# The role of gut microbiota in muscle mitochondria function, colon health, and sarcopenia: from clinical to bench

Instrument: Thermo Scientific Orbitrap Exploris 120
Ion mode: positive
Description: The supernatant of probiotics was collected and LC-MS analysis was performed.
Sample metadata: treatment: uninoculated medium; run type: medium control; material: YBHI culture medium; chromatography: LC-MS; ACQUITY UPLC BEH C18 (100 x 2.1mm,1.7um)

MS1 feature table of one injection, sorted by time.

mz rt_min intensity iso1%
171.1 1.91 5.5e5 -
165.1 1.91 3.8e5 -
703.6 1.91 3.4e5 -
156.1 1.91 3.2e5 -
610.3 1.91 3.0e5 -
255.1 1.91 3.0e5 -
194.1 1.91 2.5e5 -
662.4 1.91 2.5e5 -
348.2 1.92 3.1e6 16
643.4 1.92 1.4e6 35
298.1 1.92 1.4e6 -
227.2 1.92 1.2e6 -
370.2 1.92 1.1e6 -
517.3 1.92 1.0e6 -
183.1 1.92 8.9e5 -
184.1 1.92 8.4e5 -
667.4 1.92 6.6e5 -
627.4 1.92 6.4e5 -
258.1 1.92 4.1e5 -
295.1 1.92 3.4e5 -
392.2 1.92 2.4e5 -
342.2 1.93 2.1e6 -
638.4 1.93 1.7e6 41
689.4 1.93 1.5e6 56
470.3 1.93 1.2e6 -
186.1 1.93 1.2e6 -
642.3 1.93 1.1e6 -
645.5 1.93 8.7e5 -
495.3 1.93 7.1e5 -
503.3 1.93 7.0e5 -
629.4 1.93 6.6e5 -
651.4 1.93 5.6e5 -
152.1 1.93 5.4e5 -
649.4 1.93 4.8e5 -
277.1 1.93 4.3e5 -
718.3 1.93 3.1e5 -
243.1 1.93 2.8e5 -
554.4 1.93 2.5e5 -
529.3 1.93 2.4e5 -
88.1 1.94 2.7e6 -
489.3 1.94 2.4e6 24
338.2 1.94 2.0e6 -
169.1 1.94 1.2e6 -
287.1 1.94 1.2e6 31
332.2 1.94 1.1e6 -
731.4 1.94 1.1e6 -
691.4 1.94 9.4e5 -
322.2 1.94 6.5e5 -
402.2 1.94 6.0e5 -
660.3 1.94 5.2e5 -
297.2 1.94 5.0e5 -
625.3 1.94 4.5e5 -
514.4 1.94 2.9e5 -
435.3 1.96 2.5e6 29
389.2 1.96 1.4e6 -
163.1 1.96 1.2e6 -
564.3 1.96 9.2e5 -
524.3 1.97 2.0e6 -
227.2 1.97 1.3e6 -
560.4 1.97 1.2e6 -
538.3 1.97 9.3e5 50
574.4 1.97 7.9e5 -
672.4 1.97 5.4e5 -
512.3 1.97 5.0e5 -
185.2 1.98 3.8e6 -
546.4 1.98 2.7e6 34
354.1 1.98 1.7e6 -
181.1 1.98 1.6e6 -
580.4 1.98 1.4e6 -
598.3 1.98 1.2e6 -
693.4 1.98 1.2e6 -
416.3 1.98 7.9e5 -
192.1 1.98 7.4e5 -
616.4 1.98 6.6e5 -
618.4 1.98 5.1e5 -
604.3 1.99 3.8e6 -
365.2 1.99 3.5e6 -
261.1 1.99 2.6e6 -
398.2 1.99 2.0e6 25
602.3 1.99 1.4e6 -
751.4 1.99 8.9e5 -
624.4 1.99 8.1e5 -
130.1 1.99 7.6e5 -
202.1 1.99 7.4e5 -
749.4 1.99 6.6e5 -
272.2 1.99 5.9e5 -
725.4 1.99 4.5e5 -
162.1 1.99 4.0e5 -
374.2 2.00 2.3e6 -
592.3 2.01 2.3e6 -
183.1 2.01 2.0e6 -
310.2 2.01 1.8e6 -
635.3 2.01 1.3e6 -
326.1 2.01 1.1e6 -
362.2 2.01 9.6e5 -
685.4 2.01 9.3e5 -
172.0 2.01 7.0e5 -
660.4 2.01 5.9e5 -
89.0 2.02 2.7e6 -
358.2 2.02 1.9e6 -
106.1 2.02 1.7e6 -
72.1 2.02 1.7e6 -
334.2 2.02 1.5e6 -
259.2 2.02 1.4e6 -
566.4 2.02 1.4e6 38
243.1 2.02 9.3e5 -
532.3 2.02 8.4e5 -
282.1 2.02 7.2e5 -
711.4 2.02 5.6e5 -
626.3 2.02 5.2e5 -
522.3 2.02 4.8e5 -
588.4 2.03 3.0e6 43
216.1 2.03 2.3e6 -
308.2 2.03 1.6e6 -
638.3 2.03 1.6e6 -
199.1 2.03 1.1e6 -
493.3 2.03 8.2e5 -
112.1 2.03 6.8e5 -
477.3 2.03 5.0e5 -
824.5 2.03 3.7e5 -
578.3 2.03 3.4e5 -
675.4 2.04 3.3e6 29
408.2 2.04 2.8e6 -
415.3 2.04 2.4e6 -
459.3 2.04 1.5e6 -
802.5 2.04 1.4e6 46
562.4 2.04 1.1e6 -
606.3 2.04 1.1e6 -
150.1 2.04 8.7e5 -
656.3 2.04 8.5e5 -
515.3 2.04 7.6e5 44
761.4 2.04 7.4e5 46
225.2 2.04 6.3e5 -
260.1 2.04 5.7e5 -
717.4 2.04 4.8e5 38
782.5 2.04 4.7e5 -
425.3 2.04 4.5e5 -
784.4 2.04 4.4e5 -
553.4 2.04 4.0e5 -
732.4 2.04 3.9e5 -
184.1 2.04 2.6e5 -
378.2 2.05 1.6e6 -
188.1 2.05 1.5e6 -
605.3 2.05 1.4e6 -
739.4 2.05 1.1e6 42
671.4 2.05 8.5e5 -
230.1 2.05 7.5e5 -
275.2 2.05 7.2e5 -
142.1 2.05 5.8e5 -
733.4 2.05 4.4e5 -
697.4 2.05 4.1e5 33
478.3 2.05 3.6e5 -
123.1 2.07 1.7e6 12
496.3 2.07 1.2e6 -
683.4 2.07 9.1e5 42
220.1 2.07 5.6e5 -
705.4 2.07 5.4e5 40
258.1 2.07 5.3e5 -
776.5 2.07 4.5e5 36
701.4 2.07 4.4e5 -
165.1 2.07 3.4e5 -
723.4 2.07 3.2e5 -
645.4 2.07 3.0e5 -
401.3 2.08 2.2e6 21
116.1 2.08 2.0e6 -
655.4 2.08 1.4e6 -
703.4 2.08 1.3e6 47
754.5 2.08 9.0e5 36
388.2 2.08 7.6e5 -
338.2 2.08 6.6e5 -
321.2 2.08 5.8e5 -
266.2 2.08 5.4e5 -
665.4 2.08 5.0e5 -
285.2 2.08 4.9e5 -
741.4 2.08 4.0e5 -
692.4 2.08 3.1e5 -
370.2 2.09 2.8e6 19
499.3 2.09 8.2e5 -
525.3 2.09 8.1e5 -
257.1 2.09 7.9e5 -
392.2 2.09 7.1e5 -
673.5 2.09 6.4e5 -
353.2 2.09 6.3e5 -
716.4 2.09 4.4e5 -
350.2 2.10 3.5e6 20
227.1 2.10 2.9e6 16
247.1 2.10 2.8e6 16
528.4 2.10 1.3e6 -
219.1 2.10 9.3e5 -
385.2 2.10 7.7e5 -
273.1 2.10 7.3e5 -
519.3 2.10 5.2e5 -
396.2 2.10 4.8e5 -
384.2 2.10 4.2e5 -
157.1 2.10 4.1e5 -
389.2 2.10 3.8e5 -
286.1 2.10 3.4e5 -
664.3 2.10 3.4e5 -
432.3 2.10 2.7e5 -
368.2 2.11 2.5e6 -
